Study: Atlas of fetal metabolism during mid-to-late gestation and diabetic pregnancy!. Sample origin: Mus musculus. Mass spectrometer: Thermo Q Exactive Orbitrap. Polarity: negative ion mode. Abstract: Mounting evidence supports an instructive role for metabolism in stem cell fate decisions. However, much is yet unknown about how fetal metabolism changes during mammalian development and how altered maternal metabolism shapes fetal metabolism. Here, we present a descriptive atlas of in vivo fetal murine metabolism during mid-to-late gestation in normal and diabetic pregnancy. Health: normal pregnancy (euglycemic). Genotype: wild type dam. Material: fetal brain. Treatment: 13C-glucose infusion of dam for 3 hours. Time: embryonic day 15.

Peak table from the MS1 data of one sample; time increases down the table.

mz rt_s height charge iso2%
315.065 813 1.4e4 - -
172.896 813 1.3e4 - -
158.943 816 5.5e4 - -
136.961 816 2.7e4 - -
249.094 816 1.8e4 - -
292.891 816 1.7e4 - -
293.084 816 1.5e4 - -
192.918 820 2.2e4 - -
182.895 823 1.0e5 - -
208.934 823 2.8e4 - -
196.928 823 2.1e4 - -
184.937 827 1.9e4 - -
118.941 830 1.1e5 - -
206.046 830 7.2e4 - -
282.855 830 5.4e4 - -
139.006 830 2.0e4 - -
358.849 830 1.8e4 - -
240.895 830 1.6e4 - -
380.831 830 1.5e4 - -
276.847 830 1.5e4 - -
210.931 830 1.4e4 - -
400.824 830 1.3e4 - -
252.924 830 1.3e4 - -
188.092 830 1.3e4 - -
280.860 830 1.3e4 - -
214.939 830 1.3e4 - -
260.873 834 1.7e5 - -
182.988 834 1.0e5 - -
378.842 834 2.9e4 - -
322.847 834 1.7e4 - -
300.853 834 1.5e4 - -
471.960 834 1.3e4 - -
388.819 834 1.3e4 - -
138.931 834 1.2e4 - -
183.030 837 1.1e5 - -
182.955 837 1.1e5 - -
95.004 837 2.2e4 - -
94.955 841 2.1e4 - -
141.965 841 1.3e4 - -
183.028 848 1.4e5 - -
